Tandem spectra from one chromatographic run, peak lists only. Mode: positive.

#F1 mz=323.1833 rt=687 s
vs (above 70% of base peak): 323.1832
w (below 10%): 81.0707 93.0704 95.0861 107.0859 167.1433 171.1168 211.2252 221.1328 235.1117 235.1482 249.1270 249.1640 263.1065 263.1432 263.1783 277.1586 281.1540 295.1317 295.1696 300.0620 305.1543

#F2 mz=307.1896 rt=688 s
vs (above 70% of base peak): 307.1887
w (below 10%): 81.0706 95.0861 107.0861 163.1118 187.1120 233.1325 237.1276 247.1118 247.1330 247.1482 247.1697 261.1272 261.1641 265.1219 265.1585 275.1641 275.2005 279.1382 279.1745 289.1590 289.1798

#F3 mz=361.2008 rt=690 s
vs (above 70% of base peak): 361.1988
w (below 10%): 95.0860 107.0859 157.1011 187.1118 209.1325 225.1270 241.1224 241.1584 255.1377 269.1532 283.1691 287.1271 287.1636 301.1223 301.1428 301.1594 301.1777 303.3407 329.1376 329.1733 343.1882

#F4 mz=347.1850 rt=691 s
vs (above 70% of base peak): 347.1830
w (below 10%): 119.0859 135.0805 157.1013 159.1170 171.1168 185.1324 213.1277 219.1360 227.1068 241.1224 245.1158 255.1015 255.1378 269.1536 273.1476 287.1269 287.1427 287.1637 315.1574 329.1700 329.2074

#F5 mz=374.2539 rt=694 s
vs (above 70% of base peak): 303.3370
s (30-70%): 54.0435 55.9533 58.9563 62.0508 107.0593 107.0861 109.1017 111.0337 119.0858 189.7799 209.0809 268.1425 282.1579 318.0910 342.1745 342.2085 346.1672 356.2275

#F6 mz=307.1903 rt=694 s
vs (above 70% of base peak): 307.1885
w (below 10%): 133.1013 159.1168 233.1328 233.1539 247.1112 247.1331 247.1484 247.1693 251.1430 261.1639 265.1233 265.1591 275.1637 275.2003 279.1382 279.1752 279.1957 289.1220 289.1591 289.1798 303.3409

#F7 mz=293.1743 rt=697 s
vs (above 70% of base peak): 293.1731
m (10-30%): 233.1327 247.1485 251.1064 251.1428 265.1223 265.1587 275.1430 275.2000
w (below 10%): 81.0705 95.0860 107.0860 109.1016 145.1012 163.1118 173.0963 219.1169 223.1118 233.1176 237.1274 261.1480 275.1639

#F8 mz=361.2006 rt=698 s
vs (above 70% of base peak): 361.1990
w (below 10%): 93.0705 95.0861 107.0859 119.0859 157.1013 159.1169 171.1170 199.1119 213.1278 220.0750 227.1431 241.1219 255.1378 269.1539 283.1688 287.1638 301.1425 301.1774 303.3412 329.1742 343.1889

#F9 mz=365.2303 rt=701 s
vs (above 70% of base peak): 365.2305
w (below 10%): 81.0706 121.1015 133.1014 145.1014 199.1120 209.1324 263.1434 277.1593 291.1379 291.1744 303.3375 305.1183 305.1542 305.1909 319.1698 333.1489 333.1868 337.2160 347.1638 347.2018 347.2210

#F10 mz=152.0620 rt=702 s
vs (above 70% of base peak): 152.0621
w (below 10%): 81.0705 82.0739 93.0704 96.0893 106.0736 110.0684 110.1048 111.0440 124.0761 124.0841 130.9372 134.1049

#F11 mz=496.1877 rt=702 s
vs (above 70% of base peak): 273.0515 288.0750 496.1880
s (30-70%): 405.1328
w (below 10%): 91.0548 184.0736 363.0870 454.1404

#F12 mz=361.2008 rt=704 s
vs (above 70% of base peak): 361.1987
w (below 10%): 119.0857 121.1015 133.1011 145.1010 157.1011 173.0959 195.1165 199.1122 223.1482 241.1220 241.1584 269.1535 283.1678 301.1407 301.1584 301.1791 315.1948 329.1371 329.1722 333.1843 343.1892

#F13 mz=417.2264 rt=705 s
vs (above 70% of base peak): 417.2250
w (below 10%): 93.0705 95.0860 107.0860 109.1015 119.0857 121.1014 133.1013 145.1012 161.0962 173.0961 185.0964 199.1112 215.1066 225.1275 269.1528 283.1691 303.3420 325.1797 357.1675 385.2007 399.2168

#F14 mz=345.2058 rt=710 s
vs (above 70% of base peak): 345.2047
w (below 10%): 95.0862 145.1013 157.1014 171.1167 197.1327 211.1117 211.1483 225.1272 229.1232 243.1380 267.1744 271.1334 271.1695 285.1483 285.1844 299.1631 313.1431 313.1796 327.1579 327.1937 327.2310

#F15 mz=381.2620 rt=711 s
vs (above 70% of base peak): 381.2619
w (below 10%): 95.0863 107.0860 121.1014 129.0484 133.1015 145.0430 171.1171 185.0964 187.1120 199.1121 225.1278 289.1580 307.1335 307.1698 321.1492 321.1848 335.2009 349.1809 351.2513 363.1964 363.2325

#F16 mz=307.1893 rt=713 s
vs (above 70% of base peak): 307.1880
w (below 10%): 81.0705 93.0704 95.0861 107.0860 109.1016 119.0858 121.1016 151.1120 159.1171 233.1322 247.1479 261.1632 265.1588 275.1639 275.2007 279.1382 279.1758 279.1949 289.1587 289.1794 289.2149

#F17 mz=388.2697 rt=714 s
vs (above 70% of base peak): 303.3370
s (30-70%): 328.2283 330.1308 356.2569 370.2394
m (10-30%): 90.0234 105.9150 121.1015 275.9287 303.3546 347.2196 370.2101

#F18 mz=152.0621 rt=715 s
vs (above 70% of base peak): 152.0622
w (below 10%): 73.9606 81.0706 82.0739 91.0548 95.0861 96.0895 98.9512 106.0736 107.0858 108.0888 109.1016 110.0605 110.0685 110.1049 124.0761 124.0840 124.1124 124.1206 134.1046

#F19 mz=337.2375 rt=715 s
vs (above 70% of base peak): 337.2343
w (below 10%): 81.0706 107.0860 145.1010 157.1015 207.1171 221.1326 235.1118 235.1485 249.1268 263.1434 263.1795 277.1221 277.1589 277.1951 291.1740 295.1696 301.1774 303.3310 305.1538 309.1844 319.1693

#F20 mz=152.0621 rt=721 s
vs (above 70% of base peak): 152.0622
w (below 10%): 68.0582 92.0496 95.0861 96.0534 96.0894 109.1016 110.0686 110.1050 111.0446 123.0190 123.9936 124.0763 124.0841 124.1124 124.1205 134.1047 148.8759

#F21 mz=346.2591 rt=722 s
vs (above 70% of base peak): 220.8143 303.3456
s (30-70%): 63.0176 82.9452 93.0705 108.0895 109.0650 109.1020 133.0652 157.8616 212.1524 243.2614 244.1424 254.3184 263.7169 314.1426 314.1764 314.2104 327.8272 328.1397 328.1610 328.1960

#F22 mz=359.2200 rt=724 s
vs (above 70% of base peak): 359.2200
w (below 10%): 95.0862 107.0861 119.0860 121.0651 121.1015 133.1014 145.1013 157.1013 229.1225 239.1427 281.1541 285.1494 285.1840 299.1629 299.2006 303.3339 327.1588 327.1947 341.1750 341.2086 341.2472

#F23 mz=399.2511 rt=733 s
vs (above 70% of base peak): 399.2525
m (10-30%): 84.0815 199.0733 303.3342 325.1799 339.1962 367.1900 381.2426
w (below 10%): 83.0864 95.0860 105.0705 109.1018 119.0859 121.1015 133.1016 157.1016 159.1169 183.1171 187.1121 219.9987 255.1373 325.2165

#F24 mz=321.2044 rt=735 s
vs (above 70% of base peak): 321.2038
w (below 10%): 81.0704 95.0862 107.0860 109.1015 121.1014 133.1013 237.1273 247.1481 261.1274 261.1635 261.1845 275.1793 279.1382 279.1745 289.1797 293.1541 293.1903 303.1744 303.1951 303.2318 303.3396

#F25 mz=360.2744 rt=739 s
vs (above 70% of base peak): 219.9322 303.3320
s (30-70%): 328.2273
m (10-30%): 60.9738 80.0501 94.8745 104.1412 223.0575 328.1939

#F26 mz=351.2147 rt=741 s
vs (above 70% of base peak): 351.2141
w (below 10%): 95.0861 107.0859 133.1008 157.1013 185.1324 207.1170 209.1323 220.8608 263.1425 263.1792 277.1227 277.1585 291.1372 291.1741 303.3357 305.1901 319.1691 319.1907 323.2012 333.1490 333.1856

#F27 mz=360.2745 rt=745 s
vs (above 70% of base peak): 303.3333 317.0988
s (30-70%): 91.0549 328.1923
m (10-30%): 80.0503 121.0797 132.0752 300.1268 311.3667 318.1056 328.2285 339.2804

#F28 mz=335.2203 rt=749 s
vs (above 70% of base peak): 335.2200
w (below 10%): 67.0550 69.0707 81.0704 93.0705 95.0860 107.0860 109.1017 119.0860 121.1013 123.1171 133.1014 135.1171 159.1172 261.1277 261.1633 275.1425 275.1795 275.2010 293.1536 303.1949 317.2115

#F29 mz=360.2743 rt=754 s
vs (above 70% of base peak): 303.3335
s (30-70%): 316.2046 316.8478
m (10-30%): 58.0277 104.8754 111.9354 153.1132 180.1836 306.3778 317.0983

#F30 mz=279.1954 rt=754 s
vs (above 70% of base peak): 279.1941
m (10-30%): 95.0861
w (below 10%): 67.0549 81.0705 107.0859 109.1015 111.0444 121.1014 123.1170 125.0599 129.0549 135.1170 137.1323 139.0755 153.0909 159.1167 167.1067 225.1637 233.1898 243.1749 251.2006 261.1849

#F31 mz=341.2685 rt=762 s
vs (above 70% of base peak): 341.2666
m (10-30%): 81.0705 267.1378
w (below 10%): 95.0860 109.1015 119.0857 121.1014 133.1013 135.1168 145.1012 157.1011 159.1167 171.1168 173.1327 185.1325 197.1324 253.1580 281.1533 281.1901 309.1479 309.1854 323.2002

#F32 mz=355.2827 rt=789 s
vs (above 70% of base peak): 355.2821
m (10-30%): 91.0580 285.0097
w (below 10%): 73.0475 95.0861 109.1016 114.0738 266.9993 268.9784 303.0204 303.3471

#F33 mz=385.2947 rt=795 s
vs (above 70% of base peak): 385.2928
w (below 10%): 81.0706 83.0862 95.0861 105.0704 107.0861 109.1019 121.1015 123.1172 149.1324 157.1012 159.1170 163.1486 173.1326 215.1440 268.2644 329.1537 353.2111 357.2803 367.2265 367.2634 367.3000

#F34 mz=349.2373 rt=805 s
vs (above 70% of base peak): 261.1850 317.2113 349.2350
s (30-70%): 135.1168
m (10-30%): 67.0550 69.0706 81.0706 95.0861 107.0862 109.1016 119.0860 121.1015 123.1172 125.0963 153.1275 163.0755 163.1118 191.1068 203.1274 231.1591 303.3344 331.2634

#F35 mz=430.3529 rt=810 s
vs (above 70% of base peak): 360.0289
s (30-70%): 91.0579
m (10-30%): 114.0736 167.0554 171.0142 303.3307 343.9977 359.0286
w (below 10%): 62.0321 73.0476 95.0858 107.0854 138.0911 168.0548 170.1410 187.9731 190.0715 194.0301 220.2773 303.3502 341.0546 398.2700

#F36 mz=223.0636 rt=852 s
vs (above 70% of base peak): 223.0634
m (10-30%): 149.1327 195.1168 205.1949 207.0329 208.1257
w (below 10%): 81.0707 107.0861 121.1012 135.1168 167.0857

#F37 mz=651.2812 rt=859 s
vs (above 70% of base peak): 564.2731 651.2811
s (30-70%): 491.2441
w (below 10%): 303.3375 505.2601 549.2511 591.2604

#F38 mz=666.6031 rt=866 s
vs (above 70% of base peak): 171.0141
m (10-30%): 155.0192 194.0301 391.3059 643.5876
w (below 10%): 178.0351 303.3436 414.3218

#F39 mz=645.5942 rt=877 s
vs (above 70% of base peak): 98.9847
m (10-30%): 57.0706 71.0862 85.1018 217.9131 217.9258 303.3271 303.3494
w (below 10%): 68.9650 70.9659 109.8763 125.9338 135.1172 140.0109 160.9553 176.9653 211.8108 327.0407 375.7446 383.3748

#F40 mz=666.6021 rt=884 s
vs (above 70% of base peak): 171.0139
m (10-30%): 155.0191 194.0300 303.3322 391.3058 643.5871
w (below 10%): 153.0034 178.0351 212.0404 414.3216

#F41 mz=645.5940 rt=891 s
vs (above 70% of base peak): 98.9847
s (30-70%): 71.0862
m (10-30%): 57.0707 85.1018 140.0107 217.9810 303.3450
w (below 10%): 67.9961 99.1173 116.9948 144.1459 183.2116 217.9937 289.2931 303.3237 382.0234 506.1789 517.6589

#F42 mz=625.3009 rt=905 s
vs (above 70% of base peak): 625.3019
m (10-30%): 171.0140 303.3288 463.2135
w (below 10%): 83.0545 132.9665 135.0517 155.0196 194.0299 303.3496 436.2266 449.1968 449.2303 464.2243 491.2472 509.2189 523.2341 523.2725 524.2434 538.2957 550.2585 566.6059

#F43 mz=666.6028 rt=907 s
vs (above 70% of base peak): 171.0140
m (10-30%): 155.0191 194.0302 391.3058 643.5876
w (below 10%): 178.0351

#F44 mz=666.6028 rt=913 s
vs (above 70% of base peak): 171.0139
m (10-30%): 155.0190 194.0299 391.3054 643.5869
w (below 10%): 153.0035 178.0348 407.3009 414.3212

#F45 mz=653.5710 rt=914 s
vs (above 70% of base peak): 653.5721
s (30-70%): 171.0139 185.0296
m (10-30%): 169.0346 579.2613
w (below 10%): 62.9570 63.0228 97.0565 129.8776 155.0191 167.0192 194.0300 224.7661 303.3446 370.8741 419.3036 445.3964 458.9854 465.2302 503.2451 532.1412 535.2722

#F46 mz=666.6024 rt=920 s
vs (above 70% of base peak): 171.0139
m (10-30%): 155.0191 194.0299 391.3055 643.5862
w (below 10%): 178.0352 218.1514 303.3408

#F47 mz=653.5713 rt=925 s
vs (above 70% of base peak): 653.5712
s (30-70%): 185.0297
m (10-30%): 169.0349 171.0140 579.2582
w (below 10%): 56.9315 83.0707 88.9735 125.1573 155.0187 178.0517 403.3437 408.0408

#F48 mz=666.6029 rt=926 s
vs (above 70% of base peak): 171.0140
m (10-30%): 155.0191 194.0301 391.3057 643.5873
w (below 10%): 153.0036 178.0351 303.3254 303.3477

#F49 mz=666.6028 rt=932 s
vs (above 70% of base peak): 171.0140
m (10-30%): 155.0191 194.0302 391.3061 643.5876
w (below 10%): 153.0034 178.0353

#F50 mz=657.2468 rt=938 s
vs (above 70% of base peak): 579.2158 639.2370
s (30-70%): 607.2095 657.2479
m (10-30%): 303.3274 303.3496 519.1938
w (below 10%): 60.9700 210.0053 325.0559 385.2217 492.2036 493.1811 537.2083 572.2397 624.4790

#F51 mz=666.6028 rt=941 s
vs (above 70% of base peak): 171.0140
m (10-30%): 155.0191 194.0301 391.3058 643.5876
w (below 10%): 178.0349 303.3463

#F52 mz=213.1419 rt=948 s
vs (above 70% of base peak): 213.1416
m (10-30%): 145.0428 195.1313
w (below 10%): 129.0480 131.0274 147.0220 179.0998 197.1104

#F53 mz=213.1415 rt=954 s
vs (above 70% of base peak): 213.1416
m (10-30%): 145.0428 195.1313
w (below 10%): 129.0480 131.0273 147.0220 162.9926 179.1000 190.0040 197.1105

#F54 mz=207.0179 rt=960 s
vs (above 70% of base peak): 147.0804
s (30-70%): 50.0541 69.0712 105.0703 115.9645 125.9104 133.1013 133.9747 137.0963 144.8318 161.0962 165.0914 179.0711 189.0541

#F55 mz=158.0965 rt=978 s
vs (above 70% of base peak): 158.0966
m (10-30%): 134.9726
w (below 10%): 57.0706 75.9360 93.9464 97.0081 102.0918 111.9570 115.9645 116.9623 116.9677 117.9599 120.0239 125.0028 133.9748 135.0110 135.9702 143.0396 148.0185 152.9832

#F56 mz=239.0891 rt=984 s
vs (above 70% of base peak): 239.0895
s (30-70%): 211.1116
m (10-30%): 83.0289 183.1165 197.0959 211.0755 221.0955 222.8985 224.1196 224.1530

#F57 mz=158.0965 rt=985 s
vs (above 70% of base peak): 158.0966
m (10-30%): 102.0918 134.9727
w (below 10%): 57.0706 75.9361 93.9466 97.0081 111.9568 115.9643 116.9623 116.9673 117.9599 120.0239 125.0028 133.9747 135.9702 143.0397 152.9833

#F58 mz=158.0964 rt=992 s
vs (above 70% of base peak): 158.0965
m (10-30%): 102.0917
w (below 10%): 57.0706 75.9360 93.9463 97.0081 111.9569 116.9621 116.9669 117.9599 120.0238 125.0027 133.9746 134.9726 135.9700 143.0396 152.9830

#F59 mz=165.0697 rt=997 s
vs (above 70% of base peak): 141.9705 141.9791
m (10-30%): 118.9633 123.9550
w (below 10%): 142.9671 142.9781 155.9684 165.0660

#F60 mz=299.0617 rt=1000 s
vs (above 70% of base peak): 299.0617
w (below 10%): 58.9474 69.0869 76.9113 221.7605 239.1064 239.1408 258.8641 281.0517 283.0306

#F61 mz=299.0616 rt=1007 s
vs (above 70% of base peak): 299.0617
m (10-30%): 283.0305
w (below 10%): 53.0233 75.9168 91.9035 193.1803 200.1103 211.1111 221.7636 238.7867 239.1066 239.1423 263.9265 281.0511 284.0507

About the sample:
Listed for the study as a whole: Synechococcus, environmental samples
MS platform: Orbitrap QExactive HF
Preparation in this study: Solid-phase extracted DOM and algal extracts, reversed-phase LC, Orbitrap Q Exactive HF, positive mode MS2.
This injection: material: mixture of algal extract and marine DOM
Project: DOM Interlab-LCMS 2021 - lab15
Repository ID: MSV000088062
